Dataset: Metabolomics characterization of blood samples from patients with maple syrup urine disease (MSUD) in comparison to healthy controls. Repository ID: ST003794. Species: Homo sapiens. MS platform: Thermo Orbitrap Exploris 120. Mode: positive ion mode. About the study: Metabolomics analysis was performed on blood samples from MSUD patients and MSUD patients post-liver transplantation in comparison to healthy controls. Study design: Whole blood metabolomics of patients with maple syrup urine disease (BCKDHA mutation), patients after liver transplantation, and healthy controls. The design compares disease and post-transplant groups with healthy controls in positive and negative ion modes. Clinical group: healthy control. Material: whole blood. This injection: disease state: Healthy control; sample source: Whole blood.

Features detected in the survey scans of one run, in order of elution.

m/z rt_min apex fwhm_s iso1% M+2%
845.766 1.61 3.9e5 2 128 -
248.142 1.61 3.9e5 1 - -
86.594 1.61 3.8e5 1 - -
227.175 1.61 3.4e5 1 - -
855.189 1.61 3.1e5 1 - -
705.307 1.62 1.3e6 1 - -
769.243 1.62 1.2e6 2 - -
769.152 1.62 1.1e6 1 - -
769.427 1.62 1.1e6 1 - -
612.551 1.62 1.0e6 1 - -
79.405 1.62 9.6e5 1 - -
404.148 1.62 8.9e5 2 - -
778.063 1.62 8.9e5 2 - -
269.126 1.62 8.7e5 2 - -
713.225 1.62 8.6e5 2 - -
388.254 1.62 8.3e5 2 - -
412.146 1.62 7.7e5 2 40 -
778.153 1.62 7.4e5 1 - -
933.119 1.62 7.1e5 2 - -
710.056 1.62 7.0e5 1 - -
769.334 1.62 6.9e5 1 - -
713.309 1.62 6.7e5 2 - -
86.604 1.62 6.6e5 1 - -
922.025 1.62 6.5e5 2 - -
775.608 1.62 5.8e5 3 - -
266.139 1.62 5.4e5 2 - -
852.967 1.62 5.2e5 1 - -
654.363 1.62 5.0e5 2 - -
73.314 1.62 5.0e5 1 - -
73.323 1.62 4.5e5 1 - -
372.186 1.62 4.3e5 1 - -
852.768 1.62 3.2e5 1 - -
130.159 1.62 1.4e6 4 - -
794.262 1.62 1.4e6 2 - -
793.832 1.62 9.8e5 2 - -
611.535 1.62 9.7e5 1 - -
688.102 1.62 9.0e5 1 - -
932.940 1.62 8.3e5 2 - -
713.392 1.62 7.3e5 1 - -
855.566 1.62 5.5e5 1 - -
851.565 1.62 5.0e5 2 - -
279.170 1.62 4.9e5 1 - -
865.829 1.62 4.8e5 1 - -
851.768 1.62 2.9e5 1 - -
617.648 1.63 1.2e6 1 118 -
687.727 1.63 1.2e6 1 - -
687.852 1.63 9.9e5 2 - -
618.094 1.63 8.6e5 2 - -
705.224 1.63 8.5e5 3 - -
687.977 1.63 7.0e5 2 - -
922.136 1.63 6.4e5 2 - -
921.914 1.63 6.2e5 2 87 -
687.601 1.63 6.0e5 1 - -
926.137 1.63 5.6e5 1 - -
793.688 1.63 5.4e5 1 - -
611.424 1.63 5.1e5 1 - -
286.641 1.63 4.3e5 1 - -
658.438 1.63 3.9e5 2 - -
753.959 1.63 6.1e5 2 - -
422.128 1.63 5.9e5 1 - -
658.360 1.63 3.8e5 2 - -
721.385 1.64 1.3e6 3 - -
658.525 1.64 8.6e5 3 - -
721.098 1.64 7.3e5 1 - -
797.109 1.64 1.3e6 3 - -
757.203 1.64 1.3e6 2 - -
658.568 1.64 1.0e6 2 - -
841.169 1.64 1.0e6 2 - -
658.786 1.64 9.8e5 1 - -
797.002 1.64 9.3e5 3 - -
658.700 1.64 8.7e5 2 - -
688.595 1.64 8.4e5 1 - -
494.217 1.64 6.5e5 4 - -
794.769 1.64 6.4e5 2 - -
757.102 1.64 6.4e5 5 - -
890.768 1.64 5.3e5 5 - -
688.368 1.64 5.0e5 2 - -
658.655 1.65 1.3e6 2 - -
721.241 1.65 1.2e6 5 - -
841.225 1.65 9.4e5 2 - -
797.213 1.65 9.2e5 2 - -
160.133 1.65 8.3e5 1 - -
757.505 1.65 8.2e5 3 - -
797.320 1.65 8.1e5 3 - -
794.547 1.65 8.1e5 3 - -
688.730 1.65 7.6e5 2 - -
715.090 1.65 5.3e5 3 - -
536.228 1.65 4.9e5 2 - -
534.212 1.65 4.5e5 2 - -
890.710 1.65 1.3e6 2 - -
757.403 1.65 1.3e6 4 - -
841.335 1.65 1.2e6 2 - -
260.186 1.65 1.2e6 2 - -
688.685 1.65 1.1e6 3 - -
841.392 1.65 1.0e6 4 - -
520.233 1.65 1.0e6 2 - -
796.950 1.65 9.9e5 3 - -
757.153 1.65 8.4e5 3 - -
890.649 1.65 8.2e5 2 - -
721.480 1.65 7.9e5 3 - -
